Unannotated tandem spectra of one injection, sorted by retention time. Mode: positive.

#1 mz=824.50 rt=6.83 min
821.525 (329), 818.877 (305), 818.363 (261), 816.816 (347), 814.348 (260), 812.407 (260), 811.399 (999), 808.408 (412), 801.382 (259), 691.202 (302), 633.258 (384), 617.256 (228), 572.540 (254), 551.508 (250), 547.467 (284), 281.051 (229), 206.979 (396), 112.894 (260)

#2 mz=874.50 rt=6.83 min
871.656 (400), 870.415 (919), 869.444 (358), 868.580 (313), 868.301 (400), 866.712 (335), 865.444 (399), 862.542 (826), 862.481 (466), 862.265 (602), 861.547 (981), 860.329 (354), 858.408 (445), 854.381 (440), 853.441 (999), 744.378 (329), 579.552 (437), 206.982 (559)

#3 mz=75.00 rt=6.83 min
73.082 (29), 73.062 (39), 72.082 (58), 70.065 (91), 69.044 (148), 68.049 (38), 65.036 (42), 62.036 (27), 61.040 (116), 61.025 (18), 60.079 (45), 60.049 (188), 59.049 (999), 58.065 (131), 56.047 (90), 54.002 (17), 53.036 (54), 53.002 (138)

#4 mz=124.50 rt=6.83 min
121.031 (92), 119.088 (119), 118.087 (999), 117.065 (97), 114.092 (516), 91.056 (113), 84.081 (77), 79.055 (94), 77.038 (121), 73.065 (170), 72.081 (117), 70.066 (176), 69.071 (121), 65.039 (158), 59.073 (246), 59.049 (329), 58.066 (692), 55.054 (103)

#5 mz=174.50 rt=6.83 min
170.095 (235), 163.118 (286), 163.039 (259), 162.111 (999), 161.098 (256), 159.079 (249), 157.090 (204), 149.023 (613), 146.062 (323), 135.047 (276), 133.065 (330), 121.094 (218), 120.081 (584), 109.102 (211), 103.045 (210), 91.053 (214), 84.959 (221), 81.070 (221)

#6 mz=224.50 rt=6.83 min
220.184 (386), 219.179 (245), 207.115 (955), 205.160 (870), 188.072 (424), 161.104 (246), 159.065 (354), 149.022 (964), 147.115 (246), 146.063 (401), 143.075 (231), 136.076 (381), 129.057 (284), 120.081 (999), 118.065 (363), 111.117 (314), 103.055 (239), 85.028 (339)

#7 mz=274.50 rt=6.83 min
271.161 (39), 265.154 (54), 261.125 (43), 255.169 (56), 252.150 (39), 251.142 (40), 239.152 (46), 237.159 (47), 221.129 (45), 205.084 (110), 177.110 (79), 166.084 (184), 150.025 (110), 149.022 (999), 136.066 (73), 133.085 (185), 120.080 (220), 89.057 (129)

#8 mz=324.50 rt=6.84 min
322.129 (191), 321.133 (999), 319.134 (281), 315.136 (183), 308.200 (140), 305.156 (792), 297.154 (364), 290.188 (360), 284.179 (162), 283.175 (580), 273.125 (158), 251.149 (170), 207.123 (201), 177.109 (169), 163.096 (293), 133.086 (362), 131.072 (157), 89.059 (266)

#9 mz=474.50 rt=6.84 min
467.184 (303), 465.178 (524), 461.279 (473), 455.219 (279), 451.197 (556), 446.119 (444), 445.121 (820), 430.087 (291), 429.088 (465), 343.020 (355), 342.016 (563), 341.015 (999), 281.047 (377), 221.082 (488), 207.029 (512), 147.063 (592), 133.085 (313), 73.046 (251)

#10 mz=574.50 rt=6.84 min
571.239 (222), 569.237 (144), 562.268 (352), 561.261 (999), 560.255 (173), 559.247 (649), 558.301 (166), 557.283 (266), 557.189 (150), 556.290 (635), 555.232 (281), 545.272 (167), 527.294 (148), 505.297 (148), 426.243 (189), 417.209 (318), 409.220 (148), 320.164 (149)

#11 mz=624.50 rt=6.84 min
618.364 (173), 618.281 (149), 617.372 (432), 617.287 (149), 616.370 (999), 615.345 (176), 614.346 (311), 613.295 (160), 613.185 (160), 612.190 (240), 611.269 (707), 611.182 (391), 610.187 (715), 606.335 (163), 603.228 (144), 527.289 (129), 356.072 (183), 355.071 (459)

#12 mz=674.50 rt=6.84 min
672.341 (533), 671.281 (162), 670.341 (462), 669.246 (137), 662.382 (115), 660.321 (144), 659.264 (182), 658.360 (203), 657.371 (250), 657.272 (144), 656.347 (999), 655.334 (228), 654.336 (955), 653.365 (143), 617.291 (230), 616.379 (168), 429.084 (154), 355.075 (112)

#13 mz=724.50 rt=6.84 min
721.434 (536), 720.388 (766), 719.377 (999), 718.316 (537), 717.389 (611), 717.275 (766), 716.268 (534), 713.403 (574), 712.352 (532), 707.404 (606), 703.269 (758), 701.263 (756), 654.340 (951), 619.289 (605), 617.261 (606), 595.284 (702), 565.255 (678), 206.980 (578)

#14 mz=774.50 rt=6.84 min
767.429 (290), 766.417 (829), 765.424 (635), 764.417 (405), 762.334 (305), 760.472 (343), 760.215 (462), 759.401 (386), 759.232 (999), 758.212 (594), 757.394 (380), 753.393 (628), 752.370 (341), 750.468 (344), 634.287 (313), 617.261 (362), 595.282 (407), 206.977 (391)

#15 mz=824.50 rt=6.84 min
820.389 (516), 819.401 (966), 817.356 (999), 815.453 (667), 815.150 (518), 809.396 (513), 807.437 (586), 807.313 (513), 806.879 (659), 805.244 (512), 803.335 (662), 750.431 (747), 617.270 (514), 552.546 (484), 474.144 (505), 473.148 (504), 355.078 (732), 206.979 (485)

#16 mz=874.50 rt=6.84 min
870.904 (432), 870.383 (448), 869.397 (307), 868.413 (339), 866.696 (417), 864.661 (338), 863.505 (386), 863.388 (493), 862.560 (478), 862.404 (369), 862.292 (353), 861.530 (999), 861.337 (337), 858.451 (323), 857.131 (322), 855.283 (335), 852.424 (489), 206.980 (318)

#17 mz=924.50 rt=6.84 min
922.027 (444), 920.459 (335), 919.441 (369), 916.497 (295), 916.223 (295), 915.373 (406), 912.884 (294), 912.406 (999), 912.231 (588), 911.212 (294), 910.240 (367), 909.392 (367), 907.583 (293), 906.270 (295), 905.581 (366), 901.425 (553), 206.980 (495), 112.894 (327)

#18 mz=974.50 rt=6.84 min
974.497 (659), 972.576 (999), 970.445 (725), 970.066 (193), 969.224 (386), 968.204 (676), 967.862 (193), 967.666 (193), 967.518 (314), 967.463 (386), 967.173 (340), 965.440 (289), 963.506 (241), 963.182 (193), 958.848 (192), 954.035 (192), 952.892 (192), 206.978 (382)

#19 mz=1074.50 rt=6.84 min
1070.045 (221), 1069.444 (221), 1067.879 (515), 1065.444 (147), 1064.480 (999), 1063.412 (73), 1063.140 (293), 1062.086 (220), 1059.772 (146), 1054.112 (219), 1039.299 (73), 967.477 (210), 940.417 (417), 898.301 (270), 206.979 (195), 191.006 (93), 114.893 (72), 112.895 (167)

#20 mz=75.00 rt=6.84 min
73.057 (34), 72.046 (33), 70.067 (37), 69.045 (144), 68.046 (65), 65.038 (36), 63.996 (24), 61.037 (131), 60.082 (34), 60.044 (79), 59.052 (999), 58.998 (35), 58.027 (31), 56.047 (41), 55.056 (48), 53.039 (36), 53.002 (104), 52.026 (35)

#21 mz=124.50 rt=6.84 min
121.029 (138), 118.087 (999), 115.092 (64), 114.091 (757), 103.056 (69), 91.054 (81), 81.069 (64), 79.054 (132), 77.039 (112), 73.066 (182), 72.081 (107), 70.065 (126), 69.070 (106), 65.039 (149), 59.073 (197), 59.050 (196), 58.065 (635), 55.054 (128)

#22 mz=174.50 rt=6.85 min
163.040 (524), 162.113 (999), 158.095 (372), 149.024 (593), 135.045 (475), 133.065 (267), 130.085 (264), 128.106 (220), 121.093 (242), 121.029 (243), 120.080 (588), 117.063 (221), 116.061 (232), 105.070 (391), 103.046 (251), 91.054 (250), 77.037 (227), 70.064 (217)

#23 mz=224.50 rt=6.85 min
220.181 (298), 217.106 (275), 209.151 (265), 207.111 (832), 205.157 (940), 189.071 (256), 188.069 (999), 185.083 (240), 165.054 (296), 161.103 (302), 159.065 (355), 149.022 (606), 146.059 (670), 120.080 (812), 118.063 (402), 117.061 (239), 91.054 (249), 85.027 (268)

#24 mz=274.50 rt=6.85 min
261.128 (33), 255.168 (36), 252.152 (35), 251.199 (31), 239.152 (39), 205.086 (104), 195.117 (32), 177.110 (56), 166.085 (103), 162.094 (26), 150.026 (126), 149.023 (999), 136.071 (44), 133.085 (104), 121.028 (45), 120.080 (105), 89.060 (88), 57.070 (25)

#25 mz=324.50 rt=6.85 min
321.131 (999), 320.141 (180), 319.134 (323), 308.194 (218), 305.157 (500), 297.154 (297), 290.188 (388), 284.180 (210), 283.175 (572), 265.124 (178), 251.150 (242), 207.121 (386), 195.119 (193), 163.096 (316), 133.086 (339), 103.039 (195), 89.059 (254), 87.043 (197)

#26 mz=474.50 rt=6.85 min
467.189 (692), 465.182 (442), 463.157 (254), 462.259 (378), 461.278 (403), 459.171 (253), 451.216 (246), 447.118 (311), 446.128 (434), 445.123 (999), 430.094 (287), 429.088 (844), 369.121 (376), 343.023 (256), 342.018 (430), 341.018 (887), 221.083 (373), 147.065 (260)

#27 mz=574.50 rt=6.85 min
571.248 (166), 569.224 (186), 569.185 (156), 565.283 (228), 564.258 (174), 563.274 (198), 562.276 (359), 561.269 (999), 560.266 (363), 559.256 (982), 557.289 (202), 556.301 (492), 555.230 (549), 553.229 (278), 505.302 (202), 426.242 (173), 417.212 (389), 409.224 (178)

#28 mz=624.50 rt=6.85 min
618.378 (165), 617.373 (358), 617.280 (198), 616.370 (960), 615.351 (173), 614.351 (263), 612.181 (353), 611.265 (559), 611.189 (458), 610.182 (999), 606.345 (159), 603.229 (289), 527.286 (144), 357.065 (141), 356.074 (195), 355.070 (636), 281.050 (167), 221.084 (210)

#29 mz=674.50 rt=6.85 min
672.332 (633), 670.327 (417), 668.416 (152), 668.312 (194), 657.363 (304), 657.295 (178), 656.355 (871), 655.340 (370), 654.328 (999), 638.349 (160), 617.279 (127), 616.373 (142), 569.269 (131), 545.285 (138), 429.081 (245), 355.062 (188), 343.019 (121), 341.012 (147)

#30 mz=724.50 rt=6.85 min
721.347 (296), 720.372 (389), 719.377 (913), 718.285 (316), 717.301 (408), 716.397 (369), 715.334 (279), 712.293 (278), 711.398 (480), 711.283 (405), 710.278 (611), 706.323 (422), 702.245 (292), 701.288 (423), 654.325 (353), 635.335 (316), 617.273 (466), 206.979 (999)

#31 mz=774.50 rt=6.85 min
769.452 (383), 769.340 (349), 767.409 (445), 766.376 (910), 765.425 (999), 764.430 (717), 764.184 (494), 762.339 (364), 760.259 (333), 760.201 (396), 759.232 (492), 758.216 (778), 757.353 (504), 755.390 (409), 754.837 (379), 742.458 (361), 503.120 (336), 206.984 (488)

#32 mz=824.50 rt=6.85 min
820.730 (473), 818.929 (440), 817.480 (499), 817.276 (566), 814.707 (565), 813.388 (999), 810.309 (870), 809.433 (879), 809.385 (500), 809.151 (469), 808.388 (559), 808.299 (498), 806.369 (531), 803.438 (655), 801.369 (494), 769.322 (424), 749.421 (601), 206.980 (665)

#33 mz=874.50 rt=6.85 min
870.349 (274), 869.441 (411), 867.812 (362), 866.473 (408), 866.352 (226), 865.344 (316), 862.521 (862), 861.513 (999), 859.735 (360), 857.134 (270), 854.950 (407), 853.424 (652), 852.411 (677), 764.340 (297), 746.405 (252), 633.255 (309), 579.535 (259), 206.981 (279)

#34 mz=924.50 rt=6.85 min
921.986 (580), 921.343 (501), 920.353 (433), 916.414 (324), 916.121 (643), 912.500 (641), 910.899 (323), 910.285 (820), 909.422 (854), 908.166 (430), 906.244 (568), 905.389 (852), 904.755 (322), 904.555 (999), 900.916 (638), 704.436 (564), 206.981 (446), 114.891 (344)

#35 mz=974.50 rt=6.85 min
972.579 (703), 971.527 (700), 970.453 (400), 969.310 (500), 969.187 (400), 968.334 (999), 967.851 (400), 967.514 (804), 967.323 (400), 967.187 (499), 966.847 (801), 964.806 (501), 964.146 (399), 960.492 (398), 958.419 (398), 954.471 (694), 206.980 (839), 112.893 (413)

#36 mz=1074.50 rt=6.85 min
1071.459 (418), 1070.755 (631), 1070.126 (334), 1068.526 (333), 1068.369 (333), 1065.458 (416), 1062.768 (503), 1062.459 (748), 1059.469 (415), 1058.100 (581), 1056.320 (374), 1056.222 (663), 1054.264 (376), 1054.190 (998), 1052.443 (999), 633.264 (578), 206.981 (463), 112.893 (464)

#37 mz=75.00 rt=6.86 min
72.079 (14), 70.065 (27), 69.043 (177), 67.056 (27), 65.040 (20), 61.039 (122), 60.084 (51), 60.057 (38), 60.045 (19), 59.049 (999), 58.067 (57), 57.034 (25), 55.053 (55), 54.003 (36), 53.039 (90), 53.001 (138), 51.023 (18), 50.016 (58)

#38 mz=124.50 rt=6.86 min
118.086 (733), 114.091 (588), 109.063 (95), 91.053 (164), 86.098 (100), 84.080 (96), 79.053 (168), 77.039 (215), 73.065 (186), 72.081 (143), 70.065 (326), 69.070 (122), 67.053 (119), 65.039 (218), 59.072 (310), 59.049 (354), 58.065 (999), 55.055 (145)

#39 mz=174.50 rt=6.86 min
165.060 (279), 163.118 (369), 163.041 (437), 162.111 (999), 151.109 (230), 149.022 (807), 146.061 (393), 143.110 (206), 143.071 (255), 135.095 (301), 135.044 (355), 133.061 (281), 120.080 (435), 118.065 (365), 116.064 (273), 103.047 (226), 91.053 (233), 73.064 (239)

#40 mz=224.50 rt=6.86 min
220.181 (144), 219.177 (99), 207.114 (182), 205.160 (310), 189.074 (247), 188.072 (999), 175.035 (107), 170.060 (79), 149.024 (182), 147.065 (90), 146.060 (618), 144.080 (195), 143.075 (87), 120.081 (140), 118.065 (265), 117.065 (80), 115.055 (79), 60.080 (127)

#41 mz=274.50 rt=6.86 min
269.129 (38), 261.129 (30), 253.164 (29), 239.148 (37), 226.026 (29), 206.982 (31), 205.085 (72), 186.093 (30), 177.111 (45), 166.087 (73), 150.028 (96), 149.024 (999), 136.072 (39), 133.087 (100), 130.052 (27), 121.029 (38), 120.081 (141), 89.060 (70)

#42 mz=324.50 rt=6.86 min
321.132 (999), 319.129 (303), 315.135 (207), 308.198 (281), 305.157 (572), 297.157 (304), 290.187 (522), 283.175 (431), 273.127 (212), 247.143 (199), 207.123 (222), 195.124 (193), 191.008 (215), 188.071 (203), 163.098 (428), 133.086 (323), 103.040 (204), 89.060 (388)

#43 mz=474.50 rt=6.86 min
467.201 (431), 465.171 (726), 463.150 (339), 462.271 (276), 461.280 (472), 459.171 (332), 451.161 (407), 447.120 (476), 446.120 (556), 445.118 (972), 430.086 (421), 429.087 (999), 369.125 (422), 343.022 (412), 342.013 (567), 341.014 (874), 221.083 (342), 206.984 (287)

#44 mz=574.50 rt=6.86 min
571.225 (413), 569.221 (299), 565.255 (269), 563.261 (241), 562.271 (442), 561.267 (999), 560.254 (313), 559.259 (987), 558.278 (199), 557.293 (271), 556.288 (691), 555.261 (522), 553.231 (254), 543.258 (180), 505.304 (182), 426.246 (234), 417.214 (376), 206.984 (212)

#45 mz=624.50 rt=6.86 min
617.368 (292), 617.272 (217), 616.368 (999), 615.284 (167), 614.349 (316), 613.225 (247), 612.333 (187), 612.262 (156), 612.189 (273), 611.263 (590), 611.178 (410), 610.186 (785), 601.265 (124), 598.353 (148), 543.255 (153), 356.073 (128), 355.072 (412), 221.082 (123)

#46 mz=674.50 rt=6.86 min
672.336 (846), 671.341 (424), 670.375 (202), 670.321 (331), 669.353 (165), 667.370 (133), 663.321 (160), 662.368 (164), 660.318 (138), 659.394 (169), 658.330 (235), 657.363 (493), 656.354 (993), 655.343 (461), 654.332 (999), 616.367 (173), 527.280 (160), 429.089 (161)

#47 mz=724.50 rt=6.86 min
722.306 (710), 721.394 (438), 721.091 (296), 720.886 (370), 720.376 (481), 719.391 (999), 717.337 (593), 715.245 (311), 714.290 (422), 713.422 (309), 713.315 (617), 712.364 (420), 711.270 (423), 710.347 (391), 708.293 (435), 705.305 (377), 702.307 (293), 617.284 (575)

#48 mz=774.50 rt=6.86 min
770.375 (419), 769.495 (293), 766.431 (874), 765.431 (960), 764.443 (919), 764.359 (420), 764.249 (395), 763.282 (478), 762.355 (377), 760.239 (372), 759.298 (289), 759.234 (645), 758.230 (999), 757.323 (330), 756.451 (498), 755.380 (623), 750.339 (330), 206.980 (369)

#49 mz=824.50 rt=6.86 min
820.466 (679), 819.432 (880), 818.315 (675), 815.424 (608), 815.170 (842), 814.444 (744), 811.557 (669), 810.474 (807), 810.295 (805), 809.283 (935), 806.286 (636), 805.397 (999), 804.461 (735), 802.337 (871), 801.447 (636), 801.345 (634), 573.333 (621), 206.983 (646)

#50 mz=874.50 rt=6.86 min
870.437 (750), 868.375 (936), 864.264 (377), 863.501 (809), 863.355 (470), 862.582 (500), 862.516 (690), 861.526 (999), 861.369 (376), 858.271 (372), 858.147 (744), 857.650 (496), 856.433 (434), 855.386 (681), 854.448 (433), 850.609 (494), 766.369 (352), 595.319 (362)

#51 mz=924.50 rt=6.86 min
922.099 (256), 922.008 (284), 921.460 (307), 918.154 (409), 917.020 (256), 916.790 (358), 912.363 (612), 908.798 (611), 908.453 (458), 907.462 (561), 907.317 (332), 906.833 (999), 906.339 (406), 906.265 (561), 905.565 (508), 905.378 (305), 904.824 (307), 901.457 (307)

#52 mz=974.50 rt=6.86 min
974.507 (604), 972.524 (652), 972.361 (518), 970.435 (345), 968.209 (563), 967.866 (689), 967.183 (999), 966.851 (904), 965.288 (430), 964.429 (344), 963.494 (519), 961.659 (343), 959.952 (343), 956.009 (342), 951.229 (427), 951.085 (516), 495.091 (466), 206.982 (682)

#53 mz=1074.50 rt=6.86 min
1071.461 (215), 1071.103 (215), 1070.463 (215), 1066.448 (575), 1065.197 (899), 1064.695 (215), 1063.459 (286), 1059.149 (999), 1058.127 (285), 1056.917 (285), 1054.664 (214), 1054.159 (214), 1053.483 (214), 1053.366 (640), 1051.085 (284), 626.488 (220), 206.982 (222), 112.897 (211)

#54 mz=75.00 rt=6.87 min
73.063 (40), 72.080 (48), 70.067 (103), 69.044 (214), 67.055 (50), 65.038 (42), 62.037 (32), 61.041 (32), 61.028 (64), 60.081 (52), 60.046 (223), 59.049 (999), 58.064 (49), 56.049 (58), 55.054 (103), 53.037 (49), 53.002 (161), 50.016 (40)

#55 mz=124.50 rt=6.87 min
121.026 (107), 119.088 (122), 118.085 (999), 114.090 (689), 107.058 (97), 93.058 (104), 91.054 (150), 79.055 (156), 73.064 (149), 72.080 (122), 70.065 (238), 69.069 (144), 67.050 (97), 65.038 (130), 59.073 (157), 59.048 (246), 58.065 (868), 55.054 (131)

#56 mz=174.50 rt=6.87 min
163.040 (281), 162.112 (735), 149.022 (599), 147.060 (253), 146.059 (999), 145.080 (271), 144.077 (449), 143.073 (584), 142.065 (287), 141.059 (235), 135.044 (263), 120.081 (388), 118.064 (921), 117.065 (296), 115.054 (448), 105.069 (231), 103.043 (277), 72.043 (332)

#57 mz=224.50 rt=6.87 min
207.112 (38), 205.158 (67), 189.074 (213), 188.070 (999), 170.060 (118), 149.023 (59), 147.063 (148), 146.060 (863), 145.085 (49), 144.080 (294), 143.074 (120), 142.065 (71), 120.080 (45), 119.068 (75), 118.065 (469), 117.061 (65), 115.054 (72), 60.080 (142)

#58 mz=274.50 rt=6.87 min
269.130 (72), 255.174 (35), 253.161 (42), 226.026 (115), 210.054 (112), 205.088 (83), 195.120 (35), 182.057 (50), 177.113 (56), 167.093 (45), 166.086 (93), 150.027 (94), 149.024 (999), 136.074 (44), 133.086 (116), 121.031 (34), 120.081 (136), 89.060 (66)

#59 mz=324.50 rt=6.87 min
321.129 (999), 319.138 (304), 308.196 (363), 305.157 (912), 290.185 (477), 284.175 (248), 283.177 (543), 273.125 (300), 265.133 (256), 247.143 (796), 207.121 (254), 191.009 (252), 188.071 (904), 163.095 (320), 146.059 (384), 133.085 (319), 89.058 (294), 87.043 (273)

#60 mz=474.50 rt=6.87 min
467.190 (684), 465.189 (489), 463.168 (323), 461.278 (412), 453.188 (395), 447.119 (264), 446.118 (367), 445.120 (850), 430.090 (277), 429.089 (920), 369.122 (378), 343.021 (285), 342.023 (419), 341.017 (999), 295.104 (399), 221.087 (337), 207.034 (309), 147.067 (317)

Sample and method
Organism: Homo sapiens
Instrument: TripleTOF 5600+
This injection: method: SWATH positive mode; material: serum; clinical group: NASH with hepatocellular carcinoma
Project: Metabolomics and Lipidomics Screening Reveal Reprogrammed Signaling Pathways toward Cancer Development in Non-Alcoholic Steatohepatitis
